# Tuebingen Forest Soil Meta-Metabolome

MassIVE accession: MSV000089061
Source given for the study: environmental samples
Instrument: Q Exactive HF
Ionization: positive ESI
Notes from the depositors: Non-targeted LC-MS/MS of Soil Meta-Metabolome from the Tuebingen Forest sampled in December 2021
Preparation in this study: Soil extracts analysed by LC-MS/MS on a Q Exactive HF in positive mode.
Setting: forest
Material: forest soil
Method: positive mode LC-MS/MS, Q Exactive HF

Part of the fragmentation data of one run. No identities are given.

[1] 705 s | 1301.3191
| m/z | rel. int. |
|---|---|
| 90.9771 | 15 |
| 109.1011 | 9 |
| 129.9772 | 8 |
| 144.8194 | 8 |
| 144.9198 | 11 |
| 153.1946 | 8 |
| 158.9641 | 16 |
| 167.0552 | 14 |
| 217.1749 | 10 |
| 217.2004 | 53 |
| 226.9523 | 34 |
| 285.0096 | 14 |
| 300.0645 | 10 |
| 301.0581 | 10 |
| 303.3209 | 18 |
| 357.0703 | 9 |
| 359.0280 | 11 |
| 948.6412 | 9 |
| 1301.3203 | 999 |

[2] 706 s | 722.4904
| m/z | rel. int. |
|---|---|
| 57.0706 | 148 |
| 59.0498 | 41 |
| 74.0970 | 999 |
| 75.1003 | 51 |
| 175.1118 | 482 |
| 176.1152 | 67 |
| 363.1716 | 44 |

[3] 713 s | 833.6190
| m/z | rel. int. |
|---|---|
| 74.0969 | 488 |
| 239.1429 | 63 |
| 285.1481 | 999 |
| 286.1515 | 209 |
| 718.5206 | 40 |
| 760.5280 | 95 |
| 761.5297 | 75 |

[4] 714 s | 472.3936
| m/z | rel. int. |
|---|---|
| 57.0706 | 28 |
| 69.0705 | 18 |
| 71.0860 | 13 |
| 74.0970 | 62 |
| 135.0031 | 16 |
| 372.2682 | 37 |
| 373.2747 | 17 |
| 386.2840 | 293 |
| 387.2895 | 175 |
| 388.2648 | 68 |
| 388.3049 | 13 |
| 389.2675 | 52 |
| 399.3656 | 39 |
| 400.3001 | 27 |
| 401.3069 | 21 |
| 472.3935 | 999 |

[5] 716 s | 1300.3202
| m/z | rel. int. |
|---|---|
| 90.9770 | 14 |
| 91.0579 | 18 |
| 116.9921 | 8 |
| 144.8195 | 7 |
| 149.0453 | 10 |
| 158.9642 | 16 |
| 167.0556 | 27 |
| 168.0565 | 10 |
| 216.9974 | 29 |
| 217.0245 | 31 |
| 225.0428 | 11 |
| 226.0410 | 7 |
| 226.9514 | 38 |
| 265.9652 | 11 |
| 285.0092 | 38 |
| 286.0108 | 15 |
| 287.0087 | 29 |
| 288.0087 | 9 |
| 299.0603 | 38 |
| 300.0632 | 14 |
| 301.0609 | 27 |
| 303.3185 | 10 |
| 303.3504 | 8 |
| 325.0651 | 12 |
| 355.0713 | 21 |
| 356.0701 | 17 |
| 357.0681 | 30 |
| 358.0685 | 21 |
| 359.0283 | 26 |
| 359.0708 | 11 |
| 360.0261 | 15 |
| 361.0284 | 31 |
| 362.0255 | 10 |
| 371.1070 | 7 |
| 1300.3208 | 999 |

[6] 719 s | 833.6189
| m/z | rel. int. |
|---|---|
| 74.0970 | 428 |
| 239.1429 | 69 |
| 285.1483 | 999 |
| 286.1518 | 208 |
| 760.5304 | 94 |
| 761.5333 | 60 |

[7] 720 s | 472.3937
| m/z | rel. int. |
|---|---|
| 57.0705 | 14 |
| 74.0970 | 35 |
| 372.2683 | 31 |
| 373.2737 | 15 |
| 386.2840 | 307 |
| 387.2894 | 173 |
| 388.2583 | 18 |
| 388.2960 | 30 |
| 389.2663 | 26 |
| 399.3654 | 18 |
| 400.2996 | 24 |
| 401.3059 | 21 |
| 472.3936 | 999 |

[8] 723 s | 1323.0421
| m/z | rel. int. |
|---|---|
| 100.1124 | 999 |
| 101.1157 | 99 |
| 241.1911 | 40 |
| 459.2968 | 42 |
| 603.5457 | 133 |
| 604.5489 | 149 |

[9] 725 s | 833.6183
| m/z | rel. int. |
|---|---|
| 74.0970 | 436 |
| 239.1426 | 70 |
| 285.1482 | 999 |
| 286.1516 | 191 |
| 760.5283 | 92 |
| 761.5327 | 70 |

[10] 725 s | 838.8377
| m/z | rel. int. |
|---|---|
| 59.0499 | 167 |
| 74.0970 | 585 |
| 90.9771 | 480 |
| 117.0913 | 45 |
| 158.9640 | 510 |
| 226.9514 | 999 |
| 227.9549 | 40 |
| 294.9381 | 55 |
| 362.9262 | 161 |
| 430.9131 | 59 |

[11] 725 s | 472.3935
| m/z | rel. int. |
|---|---|
| 57.0705 | 16 |
| 74.0970 | 22 |
| 372.2686 | 33 |
| 373.2735 | 17 |
| 386.2837 | 325 |
| 387.2893 | 187 |
| 388.2993 | 38 |
| 400.3001 | 24 |
| 401.3059 | 23 |
| 472.3932 | 999 |

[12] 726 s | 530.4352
| m/z | rel. int. |
|---|---|
| 57.0705 | 117 |
| 58.9356 | 37 |
| 74.0969 | 98 |
| 90.9771 | 143 |
| 158.9636 | 59 |
| 170.0365 | 23 |
| 226.0990 | 35 |
| 226.9515 | 28 |
| 250.0626 | 77 |
| 306.1248 | 179 |
| 307.1286 | 28 |
| 346.2525 | 49 |
| 362.1880 | 196 |
| 363.1915 | 54 |
| 372.2711 | 23 |
| 386.2845 | 147 |
| 387.2905 | 103 |
| 388.2954 | 29 |
| 418.2503 | 225 |
| 419.2527 | 76 |
| 444.3274 | 133 |
| 445.3315 | 99 |
| 446.3355 | 30 |
| 459.3614 | 37 |
| 472.3934 | 524 |
| 473.3971 | 205 |
| 474.3138 | 285 |
| 474.3975 | 34 |
| 475.3164 | 121 |
| 530.4359 | 999 |

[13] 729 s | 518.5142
| m/z | rel. int. |
|---|---|
| 57.0705 | 152 |
| 71.0861 | 42 |
| 74.0970 | 999 |
| 75.1002 | 40 |
| 445.3474 | 46 |
| 447.3643 | 126 |
| 501.4656 | 78 |

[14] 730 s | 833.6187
| m/z | rel. int. |
|---|---|
| 74.0970 | 502 |
| 239.1426 | 60 |
| 285.1483 | 999 |
| 286.1516 | 194 |
| 718.5161 | 43 |
| 760.5300 | 107 |
| 761.5275 | 61 |

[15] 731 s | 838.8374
| m/z | rel. int. |
|---|---|
| 59.0498 | 63 |
| 74.0970 | 471 |
| 90.9771 | 481 |
| 158.9640 | 501 |
| 226.9513 | 999 |
| 227.9549 | 42 |
| 294.9392 | 60 |
| 362.9256 | 171 |
| 430.9129 | 47 |

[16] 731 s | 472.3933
| m/z | rel. int. |
|---|---|
| 74.0970 | 18 |
| 372.2680 | 32 |
| 373.2737 | 17 |
| 386.2837 | 303 |
| 387.2894 | 193 |
| 388.2958 | 44 |
| 399.3645 | 13 |
| 400.3003 | 23 |
| 401.3063 | 21 |
| 472.3932 | 999 |

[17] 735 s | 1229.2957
| m/z | rel. int. |
|---|---|
| 90.9770 | 48 |
| 95.0862 | 21 |
| 107.0854 | 18 |
| 155.8538 | 18 |
| 158.9641 | 59 |
| 191.1811 | 20 |
| 226.9522 | 102 |
| 265.9637 | 19 |
| 285.0051 | 16 |
| 303.3276 | 24 |
| 350.3390 | 17 |
| 362.0291 | 19 |
| 362.9293 | 19 |
| 430.9180 | 26 |
| 1229.2950 | 999 |

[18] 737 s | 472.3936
| m/z | rel. int. |
|---|---|
| 74.0970 | 16 |
| 372.2685 | 34 |
| 373.2745 | 17 |
| 386.2839 | 303 |
| 387.2896 | 194 |
| 388.2951 | 47 |
| 400.3009 | 20 |
| 401.3061 | 17 |
| 472.3933 | 999 |

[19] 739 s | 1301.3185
| m/z | rel. int. |
|---|---|
| 90.9768 | 17 |
| 129.9880 | 6 |
| 144.9203 | 9 |
| 158.9642 | 20 |
| 167.0554 | 11 |
| 225.0428 | 7 |
| 226.9507 | 41 |
| 285.0082 | 10 |
| 287.0076 | 16 |
| 299.0615 | 9 |
| 300.0620 | 6 |
| 301.0577 | 10 |
| 303.3425 | 7 |
| 325.3130 | 8 |
| 325.3513 | 7 |
| 356.0716 | 8 |
| 357.0708 | 7 |
| 358.0691 | 8 |
| 359.0269 | 8 |
| 360.0289 | 9 |
| 361.0273 | 13 |
| 362.0257 | 9 |
| 362.9265 | 6 |
| 430.9128 | 6 |
| 553.4603 | 6 |
| 937.8187 | 5 |
| 943.9024 | 6 |
| 1286.2841 | 11 |
| 1287.2928 | 10 |
| 1301.3199 | 999 |

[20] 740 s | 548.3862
| m/z | rel. int. |
|---|---|
| 57.0705 | 146 |
| 74.0970 | 999 |
| 75.1003 | 40 |

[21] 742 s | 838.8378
| m/z | rel. int. |
|---|---|
| 74.0970 | 333 |
| 90.9771 | 508 |
| 158.9640 | 506 |
| 226.9513 | 999 |
| 294.9399 | 52 |
| 362.9257 | 171 |
| 430.9130 | 54 |

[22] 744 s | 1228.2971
| m/z | rel. int. |
|---|---|
| 87.8923 | 14 |
| 87.9500 | 15 |
| 90.9769 | 55 |
| 91.0577 | 34 |
| 122.0815 | 14 |
| 129.9872 | 17 |
| 158.9642 | 38 |
| 167.0552 | 37 |
| 224.0667 | 16 |
| 225.0417 | 17 |
| 226.9510 | 115 |
| 227.0409 | 21 |
| 283.0283 | 15 |
| 285.0099 | 51 |
| 286.0092 | 17 |
| 287.0063 | 42 |
| 299.0606 | 31 |
| 300.0631 | 35 |
| 301.0611 | 43 |
| 302.0614 | 26 |
| 303.3074 | 16 |
| 303.3417 | 34 |
| 307.3098 | 16 |
| 355.0714 | 22 |
| 356.0710 | 27 |
| 357.0679 | 46 |
| 358.0726 | 20 |
| 359.0276 | 21 |
| 360.0265 | 26 |
| 361.0277 | 39 |
| 430.9151 | 17 |
| 467.0302 | 15 |
| 1228.2959 | 999 |

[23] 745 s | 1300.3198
| m/z | rel. int. |
|---|---|
| 90.9767 | 19 |
| 91.0575 | 16 |
| 149.0439 | 10 |
| 158.9641 | 19 |
| 167.0553 | 25 |
| 168.0553 | 8 |
| 169.0521 | 7 |
| 217.0283 | 40 |
| 225.0427 | 15 |
| 226.0435 | 9 |
| 226.9509 | 32 |
| 241.0940 | 7 |
| 265.9633 | 10 |
| 285.0078 | 34 |
| 286.0092 | 26 |
| 287.0074 | 26 |
| 288.0067 | 7 |
| 299.0605 | 34 |
| 300.0635 | 25 |
| 301.0597 | 25 |
| 302.0604 | 13 |
| 303.3230 | 11 |
| 325.0637 | 9 |
| 325.3138 | 8 |
| 355.0697 | 21 |
| 356.0711 | 16 |
| 357.0667 | 23 |
| 358.0697 | 15 |
| 359.0286 | 15 |
| 360.0290 | 17 |
| 361.0268 | 27 |
| 362.0266 | 19 |
| 1285.3055 | 11 |
| 1286.3047 | 9 |
| 1287.3091 | 8 |
| 1300.3212 | 999 |

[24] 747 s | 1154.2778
| m/z | rel. int. |
|---|---|
| 90.9772 | 102 |
| 91.0579 | 56 |
| 95.0863 | 32 |
| 109.1015 | 30 |
| 129.9876 | 29 |
| 158.9644 | 104 |
| 160.9536 | 24 |
| 167.0551 | 32 |
| 226.9527 | 121 |
| 263.1644 | 23 |
| 265.9624 | 28 |
| 285.0106 | 50 |
| 287.0080 | 69 |
| 301.0598 | 43 |
| 348.3629 | 25 |
| 355.0689 | 29 |
| 356.0713 | 43 |
| 357.0659 | 60 |
| 358.0685 | 35 |
| 361.0266 | 27 |
| 362.0305 | 39 |
| 627.8071 | 24 |
| 978.5314 | 26 |
| 1154.2802 | 999 |

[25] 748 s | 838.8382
| m/z | rel. int. |
|---|---|
| 74.0970 | 315 |
| 90.9771 | 536 |
| 158.9641 | 529 |
| 226.9514 | 999 |
| 227.9545 | 40 |
| 294.9391 | 55 |
| 362.9265 | 163 |
| 430.9128 | 51 |
| 704.6171 | 85 |

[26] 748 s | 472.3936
| m/z | rel. int. |
|---|---|
| 74.0970 | 15 |
| 372.2687 | 30 |
| 373.2729 | 19 |
| 386.2840 | 256 |
| 387.2898 | 184 |
| 388.2948 | 46 |
| 400.3006 | 19 |
| 401.3070 | 15 |
| 472.3934 | 999 |

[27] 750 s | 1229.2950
| m/z | rel. int. |
|---|---|
| 90.9771 | 59 |
| 94.0876 | 15 |
| 104.0149 | 15 |
| 158.9643 | 55 |
| 167.0546 | 16 |
| 226.9520 | 102 |
| 307.3092 | 19 |
| 430.9152 | 21 |
| 477.4482 | 19 |
| 756.3649 | 16 |
| 1160.0090 | 17 |
| 1229.2950 | 999 |

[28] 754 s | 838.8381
| m/z | rel. int. |
|---|---|
| 74.0970 | 419 |
| 90.9771 | 467 |
| 158.9641 | 521 |
| 226.9515 | 999 |
| 227.9553 | 45 |
| 294.9400 | 47 |
| 362.9263 | 177 |
| 430.9147 | 45 |
| 704.6165 | 225 |
| 705.6225 | 65 |

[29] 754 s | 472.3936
| m/z | rel. int. |
|---|---|
| 74.0970 | 21 |
| 372.2686 | 31 |
| 373.2741 | 17 |
| 386.2841 | 273 |
| 387.2901 | 187 |
| 388.2946 | 48 |
| 400.2995 | 17 |
| 401.3061 | 16 |
| 472.3935 | 999 |

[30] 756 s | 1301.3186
| m/z | rel. int. |
|---|---|
| 90.9770 | 12 |
| 129.9877 | 6 |
| 144.9193 | 10 |
| 158.9642 | 12 |
| 167.0552 | 9 |
| 226.9505 | 25 |
| 265.9629 | 8 |
| 285.0103 | 7 |
| 286.0122 | 9 |
| 287.0089 | 11 |
| 288.0114 | 6 |
| 299.0638 | 8 |
| 300.0637 | 6 |
| 301.0611 | 11 |
| 302.0621 | 6 |
| 325.3128 | 10 |
| 355.0737 | 8 |
| 356.0722 | 7 |
| 357.0682 | 9 |
| 358.0693 | 7 |
| 361.0248 | 8 |
| 362.0244 | 5 |
| 363.0269 | 5 |
| 1286.3105 | 9 |
| 1288.3173 | 6 |
| 1301.3199 | 999 |

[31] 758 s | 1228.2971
| m/z | rel. int. |
|---|---|
| 90.9768 | 31 |
| 91.0577 | 31 |
| 104.8474 | 19 |
| 114.0741 | 16 |
| 158.9644 | 35 |
| 167.0559 | 34 |
| 179.0930 | 14 |
| 225.0434 | 25 |
| 226.9520 | 98 |
| 265.9636 | 18 |
| 285.0098 | 39 |
| 286.0124 | 23 |
| 287.0081 | 29 |
| 289.0040 | 15 |
| 299.0624 | 44 |
| 300.0623 | 23 |
| 301.0594 | 40 |
| 303.3257 | 31 |
| 307.3088 | 15 |
| 340.0260 | 14 |
| 356.0711 | 33 |
| 357.0685 | 42 |
| 358.0693 | 19 |
| 360.0290 | 24 |
| 361.0262 | 41 |
| 362.9306 | 20 |
| 363.0233 | 21 |
| 616.7584 | 13 |
| 704.6223 | 17 |
| 963.6758 | 15 |
| 1228.2970 | 999 |

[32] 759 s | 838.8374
| m/z | rel. int. |
|---|---|
| 74.0970 | 711 |
| 90.9770 | 478 |
| 158.9639 | 490 |
| 226.9512 | 999 |
| 294.9391 | 55 |
| 362.9257 | 177 |
| 430.9125 | 46 |
| 704.6155 | 208 |
| 705.6177 | 67 |

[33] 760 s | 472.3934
| m/z | rel. int. |
|---|---|
| 57.0705 | 11 |
| 74.0969 | 29 |
| 135.0033 | 14 |
| 372.2684 | 28 |
| 373.2745 | 25 |
| 386.2836 | 241 |
| 387.2898 | 187 |
| 388.2949 | 44 |
| 399.3643 | 11 |
| 400.3003 | 16 |
| 401.3065 | 11 |
| 472.3932 | 999 |

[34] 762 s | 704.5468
| m/z | rel. int. |
|---|---|
| 164.0931 | 999 |
| 165.0970 | 77 |

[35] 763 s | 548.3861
| m/z | rel. int. |
|---|---|
| 57.0706 | 126 |
| 74.0970 | 999 |
| 75.1003 | 41 |

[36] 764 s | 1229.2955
| m/z | rel. int. |
|---|---|
| 90.9771 | 38 |
| 91.0577 | 15 |
| 155.0002 | 13 |
| 158.9643 | 50 |
| 225.0423 | 17 |
| 226.9516 | 91 |
| 301.0628 | 16 |
| 303.3102 | 25 |
| 303.3480 | 25 |
| 362.0299 | 18 |
| 362.9256 | 14 |
| 381.3266 | 12 |
| 483.4164 | 33 |
| 619.3939 | 19 |
| 702.3382 | 14 |
| 934.7443 | 16 |
| 1077.3955 | 16 |
| 1229.2963 | 999 |

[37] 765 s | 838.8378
| m/z | rel. int. |
|---|---|
| 74.0970 | 834 |
| 90.9770 | 467 |
| 158.9639 | 514 |
| 226.9512 | 999 |
| 227.9536 | 40 |
| 294.9396 | 53 |
| 362.9256 | 185 |
| 430.9144 | 43 |
| 704.6155 | 144 |
| 705.6231 | 43 |

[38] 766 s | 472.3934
| m/z | rel. int. |
|---|---|
| 57.0706 | 19 |
| 69.0704 | 11 |
| 74.0970 | 49 |
| 95.0859 | 11 |
| 109.1018 | 12 |
| 135.0029 | 21 |
| 303.3111 | 15 |
| 372.2690 | 32 |
| 373.2741 | 18 |
| 386.2838 | 261 |
| 387.2902 | 210 |
| 388.2964 | 44 |
| 399.3661 | 14 |
| 400.3011 | 16 |
| 401.3065 | 18 |
| 472.3937 | 999 |

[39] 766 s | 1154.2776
| m/z | rel. int. |
|---|---|
| 90.9772 | 306 |
| 91.0578 | 66 |
| 95.0862 | 23 |
| 100.1124 | 35 |
| 129.9888 | 26 |
| 135.0034 | 27 |
| 157.1721 | 23 |
| 158.9641 | 286 |
| 167.0556 | 49 |
| 226.9513 | 438 |
| 270.9757 | 25 |
| 287.0084 | 45 |
| 294.9402 | 33 |
| 299.0623 | 33 |
| 300.0611 | 34 |
| 301.0613 | 30 |
| 357.0684 | 34 |
| 362.0258 | 31 |
| 362.9260 | 46 |
| 363.8176 | 25 |
| 367.0631 | 25 |
| 430.9154 | 23 |
| 545.6398 | 25 |
| 919.2903 | 25 |
| 1062.8335 | 25 |
| 1154.2772 | 999 |

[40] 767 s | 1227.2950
| m/z | rel. int. |
|---|---|
| 90.9770 | 49 |
| 91.0579 | 98 |
| 92.0575 | 18 |
| 149.0452 | 23 |
| 158.9637 | 38 |
| 167.0554 | 72 |
| 223.0653 | 21 |
| 225.0426 | 62 |
| 226.0432 | 26 |
| 226.9519 | 73 |
| 227.0433 | 21 |
| 285.0085 | 119 |
| 286.0101 | 61 |
| 287.0067 | 96 |
| 288.0083 | 21 |
| 299.0621 | 115 |
| 300.0629 | 68 |
| 301.0599 | 81 |
| 302.0606 | 32 |
| 306.8084 | 20 |
| 344.9935 | 24 |
| 355.0693 | 78 |
| 356.0724 | 75 |
| 357.0666 | 106 |
| 358.0676 | 43 |
| 359.0280 | 59 |
| 360.0289 | 57 |
| 361.0256 | 95 |
| 362.0263 | 40 |
| 362.9271 | 32 |
| 363.0251 | 23 |
| 431.0872 | 24 |
| 678.6097 | 17 |
| 1001.5632 | 17 |
| 1095.1639 | 19 |
| 1227.2959 | 999 |
